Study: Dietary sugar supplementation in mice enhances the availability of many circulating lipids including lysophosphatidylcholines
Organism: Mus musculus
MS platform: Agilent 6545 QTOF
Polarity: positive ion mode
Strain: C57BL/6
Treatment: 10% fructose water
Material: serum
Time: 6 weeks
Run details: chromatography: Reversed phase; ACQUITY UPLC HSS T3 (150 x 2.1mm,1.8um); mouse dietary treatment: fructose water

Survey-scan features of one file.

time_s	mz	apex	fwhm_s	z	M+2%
948	1265.3	3.8e2	5	-	-
948	818.1	1.1e3	6	-	-
948	651.5	8.8e2	5	1	-
948	1266.3	5.7e2	6	-	-
948	1624.6	3.5e2	4	-	-
949	928.6	1.2e3	5	-	-
949	846.5	1.1e3	12	1	-
949	864.6	7.8e2	2	-	-
949	1330.8	6.3e2	7	1	-
949	776.6	5.9e2	6	-	-
949	1220.8	4.5e2	3	-	-
949	825.5	3.6e2	5	-	-
949	1005.5	1.5e3	9	1	-
949	1634.6	1.3e3	6	1	-
949	898.5	7.4e2	12	-	-
949	964.5	6.2e2	13	-	-
949	911.6	5.9e2	6	-	-
949	1624.1	5.2e2	5	-	-
950	1231.3	2.4e3	6	-	-
950	332.3	1.7e3	6	1	-
950	817.6	1.3e3	7	1	-
950	318.3	7.7e2	6	-	-
950	1623.6	4.8e2	4	-	-
950	1341.8	4.6e2	6	-	-
950	1260.8	4.6e2	4	-	-
950	851.6	4.4e2	9	-	-
950	1319.8	3.7e2	6	-	-
950	1221.3	3.6e2	4	-	-
950	1026.5	1.4e3	13	-	-
950	886.5	1.2e3	13	-	-
950	706.5	7.3e2	8	-	-
951	830.1	9.7e2	9	-	-
951	864.6	8.4e2	4	-	-
951	1330.3	4.9e2	6	-	-
951	831.6	1.7e3	11	-	-
951	927.5	4.3e2	9	-	-
952	914.5	1.2e3	15	-	-
952	938.5	5.6e2	10	-	-
953	1049.5	4.2e2	14	-	-
953	771.6	5.3e2	19	-	-
954	465.4	1.0e3	6	1	-
955	552.5	1.6e3	5	1	-
955	566.5	6.2e2	4	-	-
955	487.4	5.4e2	5	-	-
955	915.5	4.2e2	16	-	-
956	484.4	4.1e2	14	-	-
956	716.6	9.0e2	5	-	-
956	842.1	7.3e2	8	-	-
957	841.6	8.4e2	6	-	-
957	805.6	6.8e2	5	-	-
957	852.3	1.2e3	5	1	-
957	528.4	4.0e2	43	-	-
957	577.5	3.7e2	6	-	-
958	738.6	2.0e3	6	1	-
958	850.3	1.7e3	5	1	-
958	772.5	4.5e2	3	-	-
958	716.4	3.7e2	5	-	-
958	698.6	3.7e2	4	-	-
958	199.0	5.8e2	12	-	-
958	842.6	5.5e2	7	-	-
958	717.6	4.3e2	4	-	-
959	870.5	1.6e3	7	1	25
959	922.6	1.5e3	7	1	-
959	836.6	5.3e2	14	-	-
959	852.7	4.3e2	9	-	-
959	1030.5	8.3e2	8	1	-
959	912.5	6.4e2	8	-	-
960	939.5	1.1e3	8	1	24
960	855.1	4.9e2	6	-	-
960	1052.5	7.3e2	6	-	-
960	242.9	7.1e2	8	-	-
960	1074.5	4.1e2	6	-	-
961	751.6	4.0e2	6	-	-
961	220.9	7.1e2	11	-	-
963	449.4	6.4e2	3	-	-
963	791.5	3.7e2	8	-	-
963	754.5	9.9e2	6	1	-
963	427.4	9.5e2	6	-	-
964	999.5	5.9e2	3	-	-
964	514.5	4.8e2	6	-	-
964	1107.5	4.7e2	3	-	-
964	891.6	4.3e2	7	-	-
964	931.5	2.0e3	4	1	17
964	1085.5	4.8e2	6	1	-
964	444.4	3.5e2	4	-	-
965	835.6	2.0e3	13	-	-
965	429.4	1.4e3	12	1	-
965	770.6	1.1e3	5	-	-
965	757.6	4.9e2	4	-	-
966	925.5	1.2e3	4	1	-
966	369.4	1.1e3	8	1	-
966	283.3	8.1e2	23	-	-
966	704.5	3.8e2	14	-	-
966	625.6	4.1e2	8	-	-
966	931.6	4.0e2	2	-	-
967	988.7	2.4e3	6	1	24
968	766.6	7.6e2	6	1	-
970	1669.1	1.3e3	5	1	-
970	787.6	6.2e2	6	-	-
970	184.1	1.5e3	8	-	-
970	734.6	9.7e2	3	-	-
970	930.6	4.4e2	4	-	-
970	883.7	3.5e2	4	-	-
971	858.6	1.4e3	8	1	22
971	1614.1	4.9e2	11	1	-
971	1691.1	5.2e2	5	1	-
972	840.6	1.4e3	7	1	-
972	793.6	1.2e3	8	-	-
972	794.1	1.1e3	5	1	-
972	827.6	7.7e2	8	-	-
972	1592.2	4.4e2	11	-	-
972	1541.1	4.1e2	3	-	-
973	1259.3	4.7e2	3	-	-
973	826.6	1.1e3	7	-	-
973	1195.8	1.1e3	4	-	-
973	1259.8	4.1e2	3	-	-
973	761.6	4.1e2	3	-	-
974	980.5	1.6e3	6	1	-
974	1586.1	1.2e3	5	1	-
974	1195.3	7.9e2	5	1	-
974	385.3	1.2e3	6	-	-
974	1591.2	8.3e2	11	-	-
974	862.5	7.9e2	5	-	-
974	754.5	3.9e2	5	-	-
974	346.3	3.8e2	5	-	-
975	829.6	6.7e2	10	-	-
975	1002.5	6.7e2	6	1	-
975	940.5	3.8e2	5	-	-
975	1208.8	6.0e2	3	-	-
975	1208.3	4.1e2	3	-	-
975	855.6	3.9e2	8	-	-
976	863.5	4.4e2	3	-	-
976	818.1	1.1e3	5	-	-
976	572.4	4.1e2	25	-	-
977	603.5	1.8e3	6	1	-
977	817.6	1.4e3	4	1	-
977	885.5	1.2e3	5	1	-
977	880.6	1.1e3	6	1	-
977	863.6	9.3e2	7	1	-
977	915.5	6.8e2	6	-	-
977	705.6	5.5e2	7	-	-
977	1006.5	5.0e2	7	-	-
977	1612.1	4.1e2	6	1	-
977	700.6	1.2e3	2	-	-
977	898.6	1.1e3	7	1	-
977	332.3	1.1e3	7	-	-
977	821.6	9.4e2	9	-	-
977	723.6	8.4e2	2	-	-
978	846.5	1.2e3	7	1	-
978	831.1	3.7e2	4	-	-
979	793.1	7.5e2	8	-	-
979	1196.8	6.2e2	12	-	-
979	812.6	6.0e2	4	-	-
979	1171.3	5.4e2	8	-	-
979	807.1	4.8e2	11	-	-
979	1616.2	4.7e2	5	-	-
979	1197.3	4.2e2	9	-	-
980	795.1	5.8e2	9	-	-
980	1209.8	4.9e2	6	-	-
980	1209.3	3.8e2	9	1	-
980	722.5	5.4e2	11	-	-
980	1562.1	5.3e2	11	-	-
980	791.5	5.2e2	8	-	-
980	522.6	4.0e2	8	-	-
981	806.1	1.4e3	9	-	-
981	1588.1	1.3e3	6	1	-
981	1184.3	1.1e3	7	1	-
981	1171.8	7.1e2	6	-	-
981	283.3	6.2e2	14	-	-
981	1617.2	3.6e2	5	-	-
981	184.1	1.6e3	9	-	-
981	1480.1	1.1e3	6	-	-
981	770.6	1.1e3	8	-	-
981	1563.6	6.0e2	7	1	-
982	1184.8	1.3e3	8	1	-
982	520.5	4.7e2	6	-	-
982	770.1	1.4e3	7	-	-
982	1148.8	6.2e2	4	-	-
983	682.6	9.8e2	7	1	-
983	957.5	9.4e2	11	-	-
983	1481.1	9.2e2	6	1	-
983	1161.3	5.4e2	6	-	-
983	1148.3	4.6e2	5	1	-
983	1259.3	3.5e2	4	-	-
983	1159.8	2.4e3	7	-	-
983	1159.3	2.1e3	6	-	-
983	769.6	1.6e3	8	-	-
983	1538.6	9.6e2	5	1	-
983	1563.1	7.7e2	8	-	-
983	1193.8	4.1e2	5	-	-
983	1202.3	3.9e2	7	-	-
984	1202.8	4.1e2	6	-	-
985	1160.3	1.7e3	8	-	-
985	956.5	1.9e3	11	-	-
985	1160.8	1.1e3	7	-	-
985	916.5	6.5e2	19	1	-
985	1193.3	4.2e2	6	1	-
986	978.5	9.6e2	11	-	-
986	1428.9	8.5e2	5	1	-
986	1000.5	3.6e2	8	-	-
